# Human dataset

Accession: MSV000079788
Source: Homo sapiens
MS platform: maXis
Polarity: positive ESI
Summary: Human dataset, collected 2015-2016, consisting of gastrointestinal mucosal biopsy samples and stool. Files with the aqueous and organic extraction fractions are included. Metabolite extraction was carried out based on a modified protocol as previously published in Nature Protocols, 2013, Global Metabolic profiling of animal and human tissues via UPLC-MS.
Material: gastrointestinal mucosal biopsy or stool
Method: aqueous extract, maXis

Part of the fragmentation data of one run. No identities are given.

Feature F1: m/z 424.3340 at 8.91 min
(93.070 106)
(107.081 109)
(109.105 135)
(113.036 99)
(121.098 157)
(129.074 99)
(136.065 123)
(144.099 282)
(149.093 99)
(149.127 94)
(154.928 109)
(157.048 99)
(161.131 172)
(164.151 146)
(168.061 99)
(184.068 109)
(193.157 102)
(221.955 94)
(227.162 120)
(240.092 117)
(297.204 117)
(424.334 999)

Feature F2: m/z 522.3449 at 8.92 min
(104.104 204)
(124.996 75)
(166.058 24)
(184.069 999)
(185.071 59)
(258.103 29)
(339.280 36)
(504.332 35)
(522.343 184)

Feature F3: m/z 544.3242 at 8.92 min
(104.104 279)
(105.107 41)
(124.996 48)
(146.977 227)
(149.129 23)
(184.068 259)
(339.280 183)
(340.284 69)
(361.267 28)
(441.222 32)
(485.252 999)
(486.255 299)
(487.259 73)
(544.322 203)

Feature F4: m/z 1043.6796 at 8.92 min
(104.104 125)
(120.078 23)
(184.068 267)
(185.071 27)
(504.333 60)
(522.342 999)
(523.346 298)
(524.347 51)
(536.360 21)
(544.320 28)
(1043.681 137)

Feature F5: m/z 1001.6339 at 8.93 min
(104.104 113)
(129.099 21)
(184.068 307)
(339.279 20)
(504.337 41)
(522.342 999)
(523.345 316)
(524.348 56)
(544.320 21)

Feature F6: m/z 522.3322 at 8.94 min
(104.102 177)
(124.993 82)
(166.054 22)
(184.065 999)
(185.067 64)
(258.096 31)
(339.272 38)
(504.319 43)
(522.330 181)

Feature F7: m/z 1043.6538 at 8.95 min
(104.102 164)
(120.073 23)
(184.063 336)
(339.273 28)
(504.317 55)
(505.320 22)
(522.329 999)
(523.332 320)
(524.334 57)
(544.308 37)
(625.425 22)
(1043.652 131)

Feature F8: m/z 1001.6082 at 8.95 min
(104.101 103)
(184.063 235)
(480.320 39)
(481.323 21)
(504.323 62)
(522.328 999)
(523.332 322)
(524.334 48)
(544.307 28)

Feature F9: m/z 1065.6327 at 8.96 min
(104.101 300)
(105.103 46)
(120.074 22)
(129.094 45)
(157.127 20)
(184.063 79)
(185.071 31)
(213.070 21)
(231.104 22)
(258.129 21)
(327.279 22)
(339.273 26)
(341.199 26)
(485.240 440)
(486.244 82)
(504.323 24)
(522.326 147)
(523.331 49)
(544.309 999)
(545.313 165)
(546.319 69)
(1065.635 116)

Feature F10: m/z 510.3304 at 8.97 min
(104.101 149)
(124.994 101)
(166.053 29)
(184.064 999)
(185.067 78)
(258.097 38)
(327.275 53)
(337.256 38)
(492.319 24)
(510.331 108)

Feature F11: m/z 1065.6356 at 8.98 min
(104.102 363)
(105.106 72)
(120.074 123)
(129.097 73)
(159.082 77)
(183.144 57)
(184.065 319)
(184.105 54)
(250.108 54)
(273.991 63)
(339.274 65)
(485.241 426)
(486.243 149)
(487.246 98)
(502.144 53)
(522.328 310)
(523.331 136)
(544.311 999)
(544.392 65)
(545.314 250)
(546.312 129)
(1065.638 117)

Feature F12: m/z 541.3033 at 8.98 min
(104.101 414)
(105.106 68)
(121.096 38)
(124.992 45)
(146.973 166)
(149.126 45)
(180.946 35)
(184.063 128)
(212.035 35)
(236.968 36)
(272.992 30)
(321.191 29)
(339.271 261)
(340.280 46)
(441.215 57)
(441.256 35)
(443.204 31)
(475.191 44)
(485.240 999)
(486.242 124)
(504.319 106)
(511.760 33)

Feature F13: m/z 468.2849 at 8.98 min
(98.979 29)
(123.109 42)
(137.127 31)
(155.001 116)
(173.011 46)
(184.076 32)
(198.046 33)
(212.009 29)
(216.045 61)
(248.868 32)
(253.244 60)
(269.169 32)
(271.247 37)
(275.078 30)
(276.101 30)
(296.281 133)
(297.287 40)
(327.231 40)
(327.273 999)
(328.277 238)
(329.278 36)
(404.740 32)

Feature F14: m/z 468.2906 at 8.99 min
(98.979 56)
(109.096 29)
(112.994 26)
(125.125 29)
(142.021 71)
(155.003 89)
(173.019 40)
(184.074 29)
(216.141 29)
(229.107 26)
(253.245 39)
(271.246 47)
(294.283 28)
(296.281 260)
(297.289 36)
(316.978 31)
(317.743 26)
(327.276 999)
(328.281 141)
(329.279 76)
(371.018 26)
(457.169 25)

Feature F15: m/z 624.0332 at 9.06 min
(331.953 21)
(393.970 37)
(413.975 27)
(415.971 30)
(455.986 29)
(475.993 25)
(477.988 61)
(540.004 142)
(558.017 54)
(622.029 999)
(624.034 35)

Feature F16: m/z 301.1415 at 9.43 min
(92.963 104)
(104.109 384)
(118.920 317)
(121.012 557)
(136.931 999)
(137.005 317)
(145.104 90)
(149.029 91)
(153.003 157)
(154.942 338)
(154.963 91)
(162.948 195)
(172.951 269)
(174.948 105)
(184.072 536)
(192.956 248)
(198.967 92)
(203.092 119)
(210.972 96)
(211.969 107)
(219.097 89)
(228.980 148)

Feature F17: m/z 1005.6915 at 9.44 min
(104.107 153)
(129.102 24)
(136.075 25)
(184.073 208)
(185.078 40)
(286.139 20)
(341.305 51)
(482.322 41)
(506.363 39)
(524.372 999)
(525.376 361)
(526.289 22)
(526.382 56)

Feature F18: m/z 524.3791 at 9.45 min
(104.108 166)
(125.001 67)
(184.076 999)
(185.078 55)
(258.112 23)
(341.308 43)
(506.365 40)
(524.378 179)

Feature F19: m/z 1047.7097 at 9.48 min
(104.103 152)
(120.075 99)
(129.060 39)
(129.100 57)
(136.073 49)
(184.068 241)
(216.092 43)
(217.096 42)
(217.128 41)
(249.121 37)
(341.293 106)
(356.142 46)
(506.345 75)
(524.358 999)
(525.363 357)
(526.363 62)
(546.339 71)
(622.016 44)
(627.454 46)
(824.014 38)
(891.212 42)
(1047.707 114)

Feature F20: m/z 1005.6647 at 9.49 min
(104.049 77)
(104.103 227)
(120.077 115)
(129.099 103)
(155.076 67)
(159.087 77)
(184.068 253)
(216.090 61)
(226.117 58)
(227.097 47)
(244.087 53)
(311.165 47)
(482.309 53)
(483.314 48)
(507.349 48)
(524.356 999)
(524.435 49)
(525.360 264)
(526.360 79)
(546.336 72)
(630.407 53)
(824.485 54)

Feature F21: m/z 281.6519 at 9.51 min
(104.101 48)
(107.081 31)
(112.989 61)
(121.023 102)
(135.113 32)
(136.924 93)
(139.108 36)
(148.923 32)
(149.017 999)
(150.021 430)
(151.020 64)
(154.935 33)
(162.940 31)
(167.033 35)
(174.941 33)
(184.065 52)
(190.866 44)
(197.975 32)
(201.936 34)
(205.188 34)
(210.963 32)
(212.951 41)

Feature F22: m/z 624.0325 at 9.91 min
(331.953 29)
(393.969 29)
(413.973 24)
(415.972 25)
(455.986 40)
(475.993 31)
(477.988 58)
(540.005 129)
(558.015 55)
(622.029 999)
(624.034 25)

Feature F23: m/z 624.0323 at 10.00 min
(331.953 33)
(393.970 34)
(413.973 27)
(415.973 24)
(455.986 32)
(475.992 33)
(477.989 50)
(540.005 137)
(541.005 20)
(558.016 77)
(622.028 999)
(624.031 34)

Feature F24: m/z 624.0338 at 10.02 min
(393.970 34)
(413.974 29)
(415.969 25)
(455.987 32)
(475.992 37)
(477.987 64)
(540.005 131)
(558.016 56)
(622.029 999)
(624.031 25)

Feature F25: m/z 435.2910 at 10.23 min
(102.975 37)
(104.061 37)
(109.101 47)
(112.963 46)
(113.001 639)
(114.004 41)
(127.114 34)
(151.013 49)
(157.030 38)
(169.026 999)
(169.086 38)
(170.031 110)
(171.033 40)
(173.029 37)
(187.040 38)
(280.931 34)
(283.097 35)
(313.279 40)
(339.294 81)
(351.843 46)
(355.315 35)
(433.235 37)

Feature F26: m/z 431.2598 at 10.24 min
(94.989 116)
(96.053 127)
(109.107 103)
(113.000 966)
(131.009 101)
(161.135 197)
(165.075 103)
(169.027 999)
(170.029 105)
(174.986 110)
(184.021 103)
(186.970 118)
(203.155 112)
(212.082 109)
(251.118 132)
(278.212 129)
(303.272 105)
(339.221 105)
(341.164 121)
(347.905 110)
(359.161 107)
(371.168 190)

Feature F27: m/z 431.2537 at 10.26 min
(74.067 65)
(97.099 67)
(109.102 137)
(111.081 85)
(112.998 451)
(137.001 62)
(150.945 58)
(151.011 60)
(168.035 57)
(169.025 999)
(172.949 76)
(187.035 60)
(239.031 63)
(241.036 81)
(242.251 63)
(247.242 59)
(263.236 70)
(264.237 67)
(275.176 68)
(352.136 62)
(356.676 58)
(429.291 59)

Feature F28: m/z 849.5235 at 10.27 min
(113.000 70)
(120.080 132)
(136.075 96)
(142.087 56)
(169.024 999)
(184.070 67)
(187.036 108)
(197.126 54)
(199.067 58)
(213.088 60)
(226.123 58)
(226.153 60)
(231.109 56)
(298.135 70)
(313.273 782)
(314.277 61)
(339.290 53)
(407.073 56)
(407.255 252)
(408.259 142)
(475.278 75)
(495.244 59)

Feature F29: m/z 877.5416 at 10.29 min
(112.996 179)
(120.078 67)
(159.088 44)
(169.022 999)
(170.025 56)
(171.030 43)
(177.107 46)
(187.033 105)
(313.268 413)
(314.272 73)
(337.262 54)
(339.282 255)
(340.285 95)
(341.299 282)
(342.306 62)
(342.346 58)
(407.246 365)
(409.259 54)
(433.263 54)
(435.280 75)
(436.276 65)
(449.238 50)

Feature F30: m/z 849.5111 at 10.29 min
(112.996 97)
(120.078 151)
(129.100 172)
(140.092 55)
(159.113 55)
(169.023 999)
(187.032 117)
(216.094 56)
(263.096 66)
(286.135 78)
(313.266 930)
(314.272 140)
(330.182 57)
(337.265 66)
(374.174 53)
(405.709 64)
(407.249 424)
(408.263 76)
(410.246 54)
(463.208 65)
(596.837 71)
(754.749 55)
